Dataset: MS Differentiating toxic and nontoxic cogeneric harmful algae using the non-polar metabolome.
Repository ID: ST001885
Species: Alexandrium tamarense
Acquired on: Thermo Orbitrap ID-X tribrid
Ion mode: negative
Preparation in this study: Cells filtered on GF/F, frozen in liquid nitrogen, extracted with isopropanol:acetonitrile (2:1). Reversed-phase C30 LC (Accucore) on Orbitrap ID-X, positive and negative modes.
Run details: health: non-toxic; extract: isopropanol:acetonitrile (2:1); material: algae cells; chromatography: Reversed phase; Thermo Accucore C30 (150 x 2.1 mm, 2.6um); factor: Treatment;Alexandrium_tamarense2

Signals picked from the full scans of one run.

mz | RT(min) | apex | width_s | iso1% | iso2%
766.628 | 2.86 | 1.6e5 | 9 | - | -
1726.043 | 2.87 | 5.9e5 | 4 | 90 | -
173.436 | 2.87 | 4.6e5 | 6 | - | -
731.474 | 2.87 | 1.9e5 | 10 | - | -
762.492 | 2.87 | 1.6e5 | 3 | - | -
993.536 | 2.88 | 1.1e6 | 6 | 73 | -
957.559 | 2.88 | 9.0e5 | 5 | - | -
1071.552 | 2.88 | 8.3e5 | 7 | 73 | 32
830.470 | 2.88 | 7.4e5 | 4 | 61 | -
861.483 | 2.88 | 5.3e5 | 4 | 52 | -
563.431 | 2.88 | 5.0e5 | 4 | 32 | -
173.435 | 2.88 | 4.9e5 | 8 | - | -
505.333 | 2.88 | 4.0e5 | 5 | 49 | -
957.543 | 2.88 | 3.3e5 | 2 | - | -
724.501 | 2.88 | 3.1e5 | 3 | 66 | -
726.444 | 2.88 | 2.6e5 | 4 | 65 | -
925.463 | 2.88 | 1.7e5 | 3 | - | -
911.499 | 2.89 | 1.2e6 | 4 | 75 | 22
747.484 | 2.89 | 8.1e5 | 8 | 72 | -
580.339 | 2.89 | 4.4e5 | 3 | - | -
680.511 | 2.89 | 4.2e5 | 3 | - | -
1118.545 | 2.89 | 2.5e5 | 4 | - | -
665.381 | 2.89 | 2.2e5 | 3 | - | -
764.613 | 2.89 | 1.9e5 | 9 | - | -
788.532 | 2.89 | 1.9e5 | 4 | - | -
975.533 | 2.90 | 8.3e5 | 3 | - | -
723.484 | 2.90 | 7.7e5 | 6 | 47 | -
589.447 | 2.90 | 4.8e5 | 3 | - | -
637.505 | 2.90 | 4.4e5 | 10 | - | -
625.386 | 2.90 | 3.7e5 | 6 | - | -
761.488 | 2.90 | 2.9e5 | 5 | - | -
703.456 | 2.90 | 2.4e5 | 6 | - | -
749.557 | 2.90 | 2.2e5 | 8 | - | -
738.597 | 2.90 | 2.2e5 | 24 | - | -
662.464 | 2.90 | 1.8e5 | 4 | - | -
653.463 | 2.90 | 1.8e5 | 9 | - | -
664.451 | 2.90 | 1.6e5 | 8 | - | -
637.541 | 2.91 | 9.8e5 | 15 | 48 | -
563.504 | 2.91 | 7.1e5 | 5 | 44 | -
566.487 | 2.91 | 6.4e5 | 18 | - | -
679.552 | 2.91 | 5.6e5 | 28 | - | -
680.474 | 2.91 | 4.5e5 | 4 | - | -
803.197 | 2.91 | 3.2e5 | 3 | - | -
765.486 | 2.91 | 2.8e5 | 6 | - | -
637.386 | 2.91 | 2.3e5 | 2 | - | -
796.468 | 2.91 | 2.2e5 | 3 | - | -
481.391 | 2.91 | 2.1e5 | 5 | - | -
669.437 | 2.91 | 2.0e5 | 2 | - | -
667.479 | 2.91 | 1.7e5 | 12 | - | -
611.516 | 2.91 | 1.7e5 | 4 | - | -
668.519 | 2.91 | 1.7e5 | 5 | - | -
877.678 | 2.91 | 1.6e5 | 7 | - | -
639.448 | 2.92 | 8.5e5 | 4 | 34 | -
1027.564 | 2.92 | 5.3e5 | 4 | 81 | -
533.459 | 2.92 | 5.0e5 | 8 | - | -
597.510 | 2.92 | 4.8e5 | 14 | - | -
950.601 | 2.92 | 2.8e5 | 3 | - | -
451.416 | 2.92 | 2.3e5 | 8 | - | -
1939.131 | 2.92 | 2.3e5 | 2 | - | -
710.503 | 2.92 | 1.9e5 | 4 | - | -
653.500 | 2.92 | 1.7e5 | 12 | - | -
521.459 | 2.93 | 1.0e6 | 9 | 27 | -
787.467 | 2.93 | 5.7e5 | 4 | 40 | -
611.525 | 2.93 | 5.4e5 | 14 | 47 | -
411.384 | 2.93 | 1.8e5 | 10 | - | -
621.473 | 2.93 | 1.8e5 | 7 | - | -
789.537 | 2.93 | 1.8e5 | 5 | - | -
669.531 | 2.93 | 1.8e5 | 6 | - | -
547.474 | 2.94 | 3.6e5 | 8 | - | -
711.423 | 2.94 | 3.0e5 | 4 | 41 | -
871.509 | 2.94 | 2.9e5 | 3 | - | -
655.413 | 2.94 | 2.5e5 | 4 | - | -
551.433 | 2.94 | 2.5e5 | 12 | - | -
823.569 | 2.95 | 1.0e6 | 4 | 60 | 15
898.627 | 2.95 | 9.4e5 | 3 | 53 | 16
867.559 | 2.95 | 7.7e5 | 6 | 54 | -
664.479 | 2.95 | 5.8e5 | 4 | 49 | -
778.457 | 2.95 | 4.6e5 | 4 | 40 | -
1002.689 | 2.95 | 3.7e5 | 5 | 61 | -
560.398 | 2.95 | 2.6e5 | 3 | - | -
1047.551 | 2.95 | 2.3e5 | 3 | 67 | -
805.657 | 2.95 | 1.7e5 | 3 | - | -
1365.976 | 2.95 | 1.6e5 | 8 | - | -
158.975 | 2.96 | 1.3e6 | 5 | - | -
876.585 | 2.96 | 5.8e5 | 4 | - | -
467.448 | 2.96 | 5.5e5 | 8 | 44 | -
580.502 | 2.96 | 5.1e5 | 13 | - | -
689.500 | 2.96 | 3.1e5 | 3 | 46 | -
525.490 | 2.96 | 2.8e5 | 9 | 49 | -
463.416 | 2.96 | 2.8e5 | 6 | - | -
527.353 | 2.96 | 2.6e5 | 2 | - | -
654.450 | 2.96 | 2.2e5 | 3 | - | -
548.478 | 2.96 | 2.1e5 | 7 | - | -
462.359 | 2.96 | 6.4e5 | 4 | 46 | -
565.447 | 2.96 | 5.7e5 | 4 | 40 | -
883.483 | 2.96 | 5.6e5 | 3 | 50 | -
705.429 | 2.96 | 4.1e5 | 5 | 59 | 42
853.580 | 2.96 | 3.2e5 | 3 | 46 | -
805.467 | 2.96 | 3.1e5 | 3 | 51 | -
749.452 | 2.96 | 2.4e5 | 3 | - | -
578.487 | 2.96 | 2.1e5 | 11 | - | -
719.452 | 2.96 | 1.9e5 | 4 | - | -
827.496 | 2.97 | 4.6e5 | 4 | 70 | -
1255.670 | 2.97 | 3.6e5 | 3 | 75 | -
665.417 | 2.97 | 3.1e5 | 3 | 66 | -
929.473 | 2.97 | 2.8e5 | 2 | - | -
806.564 | 2.97 | 2.6e5 | 4 | - | -
299.099 | 2.97 | 2.1e5 | 10 | - | -
913.601 | 2.97 | 1.8e5 | 3 | 53 | -
953.473 | 2.98 | 5.7e5 | 3 | 73 | -
814.548 | 2.98 | 3.9e5 | 4 | 56 | -
691.479 | 2.98 | 2.4e5 | 8 | 63 | -
678.495 | 2.98 | 1.7e5 | 5 | - | -
696.506 | 2.99 | 1.2e6 | 3 | 37 | -
907.483 | 2.99 | 1.1e6 | 6 | 51 | 15
553.449 | 2.99 | 8.8e5 | 8 | 33 | -
668.511 | 2.99 | 8.3e5 | 4 | 45 | -
1609.991 | 2.99 | 5.0e5 | 3 | 112 | -
409.369 | 2.99 | 3.6e5 | 10 | 32 | -
861.593 | 2.99 | 3.3e5 | 10 | - | -
829.467 | 3.00 | 1.1e6 | 4 | 56 | 33
618.458 | 3.00 | 4.6e5 | 4 | 31 | -
346.177 | 3.00 | 1.7e5 | 4 | - | -
586.414 | 3.00 | 1.6e5 | 2 | - | -
564.344 | 3.01 | 1.1e6 | 4 | 40 | -
1824.077 | 3.01 | 4.5e5 | 3 | 81 | 90
629.455 | 3.01 | 3.7e5 | 6 | 47 | 37
168.836 | 3.01 | 2.9e5 | 3 | - | -
1565.964 | 3.01 | 1.6e5 | 8 | - | -
1631.981 | 3.02 | 8.1e5 | 3 | 100 | -
1732.012 | 3.02 | 5.6e5 | 4 | 138 | 85
741.495 | 3.02 | 3.6e5 | 5 | 41 | -
828.518 | 3.02 | 2.7e5 | 3 | - | -
940.513 | 3.02 | 2.6e5 | 4 | 76 | -
589.447 | 3.02 | 2.5e5 | 4 | - | -
793.490 | 3.02 | 2.2e5 | 4 | - | -
883.627 | 3.02 | 1.8e5 | 6 | - | -
851.495 | 3.03 | 8.0e5 | 4 | 44 | -
811.467 | 3.03 | 5.3e5 | 6 | - | -
197.808 | 3.03 | 3.9e5 | 2 | - | -
170.833 | 3.03 | 3.6e5 | 3 | - | -
835.501 | 3.03 | 2.3e5 | 4 | - | -
825.549 | 3.03 | 1.9e5 | 4 | - | -
821.493 | 3.04 | 2.8e5 | 4 | 88 | -
613.460 | 3.04 | 2.5e5 | 4 | - | -
859.546 | 3.04 | 2.3e5 | 7 | 63 | -
771.484 | 3.04 | 1.9e5 | 3 | - | -
643.388 | 3.04 | 1.6e5 | 4 | - | -
967.665 | 3.05 | 5.8e5 | 5 | 59 | 36
897.570 | 3.05 | 4.2e5 | 6 | 45 | -
929.549 | 3.05 | 2.2e5 | 4 | - | -
846.574 | 3.06 | 5.7e5 | 4 | 56 | -
931.689 | 3.06 | 5.4e5 | 4 | 55 | -
539.506 | 3.06 | 3.8e5 | 12 | 50 | -
837.585 | 3.06 | 3.2e5 | 3 | 46 | -
764.436 | 3.07 | 1.0e6 | 3 | 44 | 34
1093.617 | 3.07 | 9.6e5 | 4 | 61 | 21
781.478 | 3.07 | 8.3e5 | 3 | 38 | -
625.541 | 3.07 | 4.5e5 | 8 | 61 | -
695.547 | 3.07 | 3.4e5 | 8 | - | -
715.456 | 3.07 | 2.6e5 | 3 | 48 | -
597.546 | 3.07 | 2.2e5 | 4 | - | -
945.472 | 3.07 | 2.0e5 | 3 | - | -
706.571 | 3.07 | 1.7e5 | 11 | - | -
752.576 | 3.07 | 1.6e5 | 5 | - | -
497.422 | 3.08 | 6.4e5 | 4 | 52 | -
704.495 | 3.08 | 5.0e5 | 4 | 51 | -
709.599 | 3.08 | 3.5e5 | 6 | - | -
159.975 | 3.08 | 3.3e5 | 3 | - | -
499.320 | 3.08 | 3.2e5 | 4 | - | -
792.473 | 3.08 | 2.0e5 | 3 | - | -
809.652 | 3.08 | 1.9e5 | 10 | - | -
795.636 | 3.08 | 1.8e5 | 9 | 58 | -
766.592 | 3.08 | 1.7e5 | 4 | - | -
816.481 | 3.09 | 4.8e5 | 4 | 38 | -
624.529 | 3.09 | 3.7e5 | 5 | - | -
283.265 | 3.09 | 3.6e5 | 4 | - | -
793.620 | 3.09 | 2.8e5 | 9 | 54 | -
779.641 | 3.09 | 2.5e5 | 4 | 43 | -
678.495 | 3.09 | 2.4e5 | 3 | - | -
805.620 | 3.09 | 2.3e5 | 3 | - | -
791.511 | 3.09 | 2.2e5 | 8 | - | -
612.430 | 3.09 | 2.2e5 | 4 | - | -
929.473 | 3.09 | 2.2e5 | 3 | - | -
725.594 | 3.09 | 2.0e5 | 4 | - | -
231.932 | 3.09 | 1.9e5 | 13 | - | -
672.497 | 3.09 | 1.9e5 | 4 | - | -
865.678 | 3.09 | 1.8e5 | 6 | 69 | -
722.603 | 3.09 | 1.8e5 | 9 | - | -
805.467 | 3.09 | 1.7e5 | 3 | - | -
669.404 | 3.10 | 1.2e6 | 3 | 42 | -
481.463 | 3.10 | 6.1e5 | 9 | - | -
1543.056 | 3.10 | 5.5e5 | 3 | 102 | 43
855.595 | 3.10 | 5.0e5 | 4 | 55 | -
384.190 | 3.10 | 3.8e5 | 3 | - | -
760.455 | 3.10 | 3.4e5 | 3 | 62 | -
1687.092 | 3.10 | 2.8e5 | 4 | 88 | -
702.472 | 3.10 | 2.5e5 | 3 | - | -
669.567 | 3.10 | 1.7e5 | 8 | - | -
729.516 | 3.10 | 1.7e5 | 7 | - | -
